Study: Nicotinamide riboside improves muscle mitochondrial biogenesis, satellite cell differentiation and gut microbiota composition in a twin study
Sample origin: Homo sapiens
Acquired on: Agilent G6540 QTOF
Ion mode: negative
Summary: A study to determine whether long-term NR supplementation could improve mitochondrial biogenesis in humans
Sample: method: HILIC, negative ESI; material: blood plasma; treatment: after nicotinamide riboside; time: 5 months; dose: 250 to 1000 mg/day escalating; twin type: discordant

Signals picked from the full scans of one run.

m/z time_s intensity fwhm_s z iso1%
651.001 62 1.1e3 13 - -
707.002 62 1.1e3 23 - -
410.999 62 1.1e3 10 - -
709.002 62 1.0e3 28 - -
781.002 62 1.0e3 21 - -
168.990 62 9.9e2 8 - -
513.002 62 9.9e2 13 - -
250.992 62 9.8e2 24 - -
733.004 62 9.8e2 15 - -
190.995 62 9.8e2 14 - -
745.002 62 9.8e2 28 - -
717.005 62 9.6e2 21 - -
690.999 62 9.4e2 48 - -
595.005 62 9.4e2 9 - -
775.013 62 9.3e2 4 - -
661.006 62 9.3e2 10 - -
854.996 62 9.2e2 17 - -
833.011 62 8.9e2 32 - -
755.008 62 8.8e2 11 - -
761.012 62 8.7e2 6 - -
497.006 62 8.4e2 8 - -
859.010 62 8.3e2 13 - -
861.012 62 8.2e2 21 - -
843.005 62 8.1e2 51 - -
208.985 62 8.0e2 11 - -
424.991 63 1.3e3 9 - -
462.996 63 1.3e3 13 - -
564.998 63 1.3e3 33 1 49
633.000 63 1.2e3 31 - -
623.003 63 1.2e3 12 - -
596.997 63 1.2e3 16 - -
723.003 63 1.2e3 12 - -
657.002 63 1.2e3 20 - -
444.994 63 1.1e3 26 - -
330.994 63 1.1e3 17 - -
240.990 63 1.1e3 7 - -
663.002 63 1.1e3 50 - -
741.004 63 1.0e3 32 - -
653.003 63 1.0e3 22 - -
286.987 63 9.9e2 17 - -
739.006 63 9.7e2 30 - -
793.009 63 9.2e2 24 - -
783.004 63 9.1e2 14 - -
863.006 63 8.8e2 51 - -
873.004 63 8.5e2 29 - -
200.999 63 8.4e2 8 - -
883.011 63 8.1e2 25 - -
791.017 63 8.1e2 7 - -
825.012 64 1.1e3 7 - -
550.995 64 1.1e3 29 - -
474.995 64 1.1e3 34 - -
757.003 64 9.5e2 17 - -
787.004 64 9.1e2 15 - -
284.996 64 1.1e3 2 - -
298.994 65 9.3e2 11 - -
226.992 65 1.2e3 6 - -
1033.993 65 1.1e3 18 - -
620.995 67 1.0e3 31 - -
719.006 67 8.4e2 13 - -
342.989 67 9.6e2 11 - -
612.329 67 8.9e2 2 - -
588.330 68 1.2e3 3 - -
642.999 68 9.5e2 17 - -
478.998 68 8.3e2 14 - -
362.990 68 1.1e3 12 - -
368.990 68 1.1e3 23 - -
378.997 68 1.1e3 10 - -
354.986 68 9.8e2 6 - -
594.996 68 9.1e2 10 - -
558.331 68 8.0e2 4 - -
801.012 68 8.0e2 10 - -
715.005 69 8.5e2 10 - -
781.001 69 8.3e2 10 - -
343.000 69 8.3e2 4 - -
634.333 70 1.0e3 2 - -
607.005 70 9.9e2 6 - -
260.998 70 9.5e2 4 - -
416.994 70 9.4e2 6 - -
510.252 70 1.3e3 3 - -
495.003 70 1.2e3 8 - -
472.994 70 1.1e3 10 - -
824.999 70 1.1e3 20 - -
688.999 70 1.0e3 9 - -
480.993 70 9.2e2 4 - -
578.998 70 8.8e2 9 - -
656.995 70 8.6e2 11 - -
573.000 71 1.2e3 7 - -
613.001 71 1.2e3 35 - -
548.991 71 9.5e2 6 - -
346.992 71 8.8e2 10 - -
437.001 71 8.6e2 7 - -
582.999 71 1.2e3 29 - -
605.000 71 1.0e3 99 - -
703.000 71 8.7e2 18 - -
632.317 71 8.6e2 3 - -
659.000 72 1.1e3 36 - -
338.999 72 9.2e2 3 - -
462.998 72 9.2e2 13 - -
713.003 72 8.4e2 17 - -
823.008 72 8.3e2 24 - -
522.994 73 1.0e3 11 - -
256.986 73 9.3e2 19 - -
316.987 73 8.7e2 13 - -
618.997 73 8.2e2 12 - -
341.000 73 1.1e3 13 - -
520.995 73 1.1e3 13 - -
436.993 73 1.1e3 13 - -
286.989 74 8.2e2 3 - -
711.007 75 1.0e3 25 - -
322.999 75 1.0e3 6 - -
660.998 75 9.0e2 13 - -
598.995 75 8.4e2 4 - -
793.005 75 8.0e2 18 - -
539.000 75 1.2e3 9 - -
645.008 75 1.2e3 7 - -
588.998 75 9.7e2 30 - -
402.993 75 8.3e2 9 - -
558.331 76 1.2e3 4 - -
298.996 76 1.0e3 17 - -
487.006 76 9.4e2 6 - -
723.008 76 8.5e2 9 - -
709.006 76 8.2e2 18 - -
1091.719 76 1.2e3 3 - -
1111.690 76 1.0e3 4 1 52
671.003 76 9.6e2 9 - -
619.009 76 9.1e2 7 - -
286.986 76 8.3e2 4 - -
528.994 76 8.0e2 5 - -
504.996 77 1.1e3 7 - -
512.996 77 1.1e3 28 - -
608.994 77 1.0e3 18 - -
572.997 77 9.9e2 12 - -
532.997 77 9.9e2 13 - -
699.001 77 9.0e2 34 - -
338.992 77 8.8e2 4 - -
412.991 77 8.6e2 6 - -
756.998 77 8.4e2 12 - -
444.989 78 1.2e3 9 - -
1087.689 78 1.2e3 3 - -
548.998 78 1.1e3 20 - -
518.997 78 1.0e3 31 - -
844.993 78 8.2e2 8 - -
554.345 79 1.2e3 2 - -
499.004 79 1.1e3 4 - -
867.005 79 9.5e2 12 - -
730.992 79 8.5e2 4 - -
466.997 79 1.2e3 21 - -
482.995 79 1.1e3 15 - -
552.995 79 1.1e3 13 - -
674.997 79 9.5e2 20 - -
611.002 79 9.0e2 27 - -
554.301 79 8.9e2 2 - -
320.993 79 8.5e2 3 - -
593.006 79 8.4e2 5 - -
568.996 79 8.1e2 7 - -
274.990 79 8.0e2 7 - -
374.993 80 1.2e3 16 - -
250.996 80 1.0e3 9 - -
212.996 80 8.3e2 23 - -
284.993 80 8.0e2 6 - -
478.996 81 1.3e3 21 - -
651.004 81 1.2e3 17 - -
566.994 81 1.1e3 9 - -
1554.995 81 1.1e3 3 - -
540.999 81 1.1e3 17 - -
364.996 81 1.0e3 10 - -
362.995 81 9.7e2 15 - -
460.996 81 8.9e2 15 - -
853.006 81 8.8e2 9 - -
259.000 81 1.2e3 21 - -
274.993 81 1.2e3 20 - -
226.995 81 1.1e3 13 - -
544.996 81 1.1e3 18 - -
510.998 81 1.0e3 24 - -
224.997 81 9.9e2 11 - -
574.997 81 9.2e2 11 - -
735.011 81 8.6e2 9 - -
795.008 81 8.5e2 10 - -
443.000 81 8.5e2 4 - -
422.999 82 1.3e3 9 - -
537.003 82 1.3e3 23 - -
388.998 82 1.0e3 14 - -
629.006 82 9.3e2 6 - -
1103.650 82 8.9e2 5 - -
660.998 82 8.6e2 9 - -
761.003 82 8.6e2 20 - -
486.997 82 1.2e3 10 - -
688.997 82 9.6e2 8 - -
1025.631 82 9.0e2 4 - -
378.992 82 9.0e2 9 - -
775.005 82 8.2e2 27 - -
779.011 83 9.1e2 29 - -
318.986 84 1.2e3 4 - -
496.994 84 1.0e3 22 - -
410.993 84 9.5e2 21 - -
689.008 84 1.3e3 21 - -
414.997 84 1.2e3 24 - -
620.996 84 1.0e3 11 - -
719.004 84 1.0e3 16 - -
777.003 84 9.9e2 32 - -
388.993 84 9.7e2 13 - -
665.002 84 9.0e2 24 - -
601.005 84 8.5e2 4 - -
751.005 84 8.2e2 15 - -
252.992 84 8.2e2 5 - -
526.319 84 8.0e2 2 - -
256.990 85 1.1e3 16 - -
556.996 85 1.1e3 32 - -
348.994 85 1.1e3 15 - -
374.988 85 1.0e3 3 - -
286.991 85 8.9e2 11 - -
336.993 86 1.2e3 11 - -
729.003 86 1.1e3 49 - -
492.999 86 1.0e3 19 - -
586.995 86 8.9e2 5 - -
773.005 86 8.9e2 57 - -
861.005 86 8.7e2 24 - -
783.005 86 8.3e2 25 - -
771.006 86 8.2e2 23 - -
244.991 86 1.2e3 3 - -
506.999 86 1.1e3 4 - -
462.996 86 1.1e3 21 - -
354.992 86 1.1e3 17 - -
508.989 86 1.1e3 18 - -
490.993 86 1.0e3 5 - -
714.994 86 1.0e3 14 - -
559.002 86 9.6e2 7 - -
741.003 86 9.4e2 34 - -
643.002 86 8.7e2 59 - -
291.007 86 8.4e2 4 - -
835.007 86 8.4e2 6 - -
119.036 86 8.1e2 22 - -
815.005 86 8.0e2 29 - -
819.001 86 8.0e2 7 - -
334.996 87 1.2e3 17 - -
549.003 87 1.1e3 6 - -
534.998 87 1.0e3 53 - -
342.989 87 1.0e3 8 - -
757.009 87 9.9e2 7 - -
607.001 87 9.6e2 15 - -
781.004 87 9.4e2 31 - -
316.995 87 9.3e2 10 - -
346.998 87 8.8e2 7 - -
284.998 87 8.5e2 20 - -
250.993 87 8.3e2 4 - -
681.000 87 8.2e2 18 - -
448.998 87 1.2e3 22 - -
450.995 87 1.2e3 44 - -
340.999 87 1.2e3 48 - -
338.993 87 1.1e3 8 - -
416.996 87 9.7e2 23 - -
398.997 87 9.5e2 14 - -
370.995 87 9.5e2 11 - -
759.008 87 9.4e2 7 - -
629.000 87 9.2e2 8 - -
727.004 87 8.0e2 23 - -
344.986 88 1.2e3 14 - -
562.997 88 1.2e3 24 - -
382.997 88 1.2e3 18 - -
428.996 88 1.1e3 32 - -
521.001 88 1.1e3 4 - -
330.997 88 1.0e3 14 - -
488.998 88 8.0e2 3 - -
592.998 88 8.0e2 13 - -
280.992 89 1.2e3 7 - -
470.993 89 1.2e3 6 - -
596.998 89 1.1e3 24 - -
700.997 89 8.2e2 9 - -
392.994 89 1.1e3 7 - -
465.000 89 1.1e3 10 - -
529.000 89 1.1e3 9 - -
400.996 89 1.0e3 13 - -
422.996 89 1.0e3 6 - -
447.000 89 8.9e2 17 - -
619.001 89 8.8e2 21 - -
761.009 89 8.1e2 9 - -
314.994 90 1.2e3 16 - -
616.999 90 1.1e3 13 - -
696.994 90 9.2e2 6 - -
532.992 90 8.9e2 3 - -
671.004 90 8.3e2 12 - -
623.000 90 1.3e3 11 - -
80.917 90 1.2e3 3 - -
327.053 90 1.2e3 2 - -
394.989 90 1.2e3 18 - -
434.995 90 1.1e3 51 - -
581.002 90 1.1e3 6 - -
572.995 90 9.9e2 10 - -
645.001 90 9.7e2 20 - -
561.000 90 9.4e2 40 - -
639.002 90 9.3e2 22 - -
224.763 90 9.0e2 4 - -
600.996 90 8.8e2 6 - -
627.001 90 8.5e2 40 - -
542.992 90 8.3e2 13 - -
294.690 90 8.2e2 2 - -
282.998 90 8.0e2 5 - -
438.998 91 1.2e3 18 - -
609.000 91 1.2e3 5 - -
182.824 91 1.1e3 3 - -
78.918 91 1.0e3 4 - -
539.002 91 1.0e3 2 - -
537.000 91 1.0e3 17 - -
612.998 91 1.0e3 7 - -
657.002 91 9.3e2 7 - -
829.013 91 8.8e2 8 - -
825.009 91 8.2e2 18 - -
286.996 91 8.1e2 3 - -
306.996 92 1.1e3 20 - -
453.001 92 1.1e3 10 - -
564.999 92 1.1e3 16 - -
672.997 92 1.0e3 19 - -
321.000 92 9.9e2 3 - -
553.009 92 9.6e2 7 - -
531.000 92 9.2e2 6 - -
574.997 92 9.0e2 11 - -
222.765 92 8.8e2 4 - -
732.998 92 8.2e2 9 - -
745.006 92 8.2e2 45 - -
488.995 92 1.2e3 2 - -
553.000 92 1.1e3 34 - -
540.989 92 1.0e3 2 - -
667.003 92 1.0e3 28 - -
497.000 92 9.6e2 17 - -
484.996 93 1.2e3 26 - -
679.007 93 1.0e3 10 - -
336.987 93 9.3e2 4 - -
490.999 93 9.3e2 5 - -
372.993 93 8.6e2 5 - -
677.001 93 8.6e2 12 - -
669.009 93 1.1e3 6 - -
339.000 93 1.1e3 7 - -
454.995 94 1.2e3 7 - -
418.991 94 1.0e3 20 - -
404.998 94 9.1e2 4 - -
673.004 94 8.9e2 13 - -
364.996 94 8.7e2 9 - -
423.002 95 1.2e3 16 - -
194.103 95 1.2e3 3 - -
587.002 95 1.0e3 36 - -
693.005 95 8.3e2 6 - -
460.998 95 1.0e3 13 - -
573.002 95 1.0e3 6 - -
292.986 96 8.7e2 10 - -
466.991 97 1.1e3 7 - -
601.004 97 1.0e3 5 - -
713.005 97 9.6e2 21 - -
226.991 97 8.6e2 12 - -
504.999 97 1.2e3 37 - -
392.991 97 1.0e3 12 - -
524.276 97 9.6e2 2 - -
737.001 97 9.2e2 32 - -
442.994 97 9.0e2 21 - -
362.993 97 8.9e2 10 - -
602.986 97 8.0e2 6 - -
630.997 98 1.2e3 29 - -
224.997 98 9.4e2 21 - -
595.005 98 9.4e2 8 - -
722.999 98 8.9e2 18 - -
661.004 98 8.7e2 18 - -
474.993 98 8.6e2 20 - -
656.998 98 8.6e2 7 - -
528.996 98 8.2e2 3 - -
544.997 98 8.2e2 5 - -
506.990 98 8.2e2 15 - -
636.997 98 1.1e3 15 - -
334.991 98 1.1e3 10 - -
382.996 98 1.1e3 8 - -
318.988 98 1.1e3 7 - -
629.001 98 9.3e2 5 - -
288.994 98 8.7e2 19 - -
735.000 98 8.3e2 15 - -
333.000 99 9.1e2 6 - -
119.036 99 8.5e2 9 - -
236.981 99 8.2e2 31 - -
482.998 100 1.2e3 10 - -
324.994 100 1.1e3 12 - -
464.996 100 9.6e2 28 - -
405.002 100 9.4e2 6 - -
540.992 100 8.5e2 6 - -
346.998 100 8.4e2 4 - -
458.995 100 1.2e3 20 - -
498.994 100 1.1e3 15 - -
655.002 100 1.0e3 34 - -
588.996 100 9.0e2 13 - -
230.986 100 8.8e2 5 - -
789.005 100 8.5e2 24 - -
688.997 100 8.3e2 6 - -
371.000 100 8.2e2 4 - -
550.999 101 1.2e3 30 - -
549.000 101 1.1e3 30 - -
523.003 101 1.1e3 10 - -
476.995 101 1.0e3 35 - -
466.999 101 1.0e3 10 - -
646.994 101 9.3e2 8 - -
845.001 101 9.2e2 20 - -
671.001 101 8.8e2 13 - -
304.993 101 8.7e2 15 - -
759.005 101 1.1e3 11 - -
533.003 101 1.1e3 14 - -
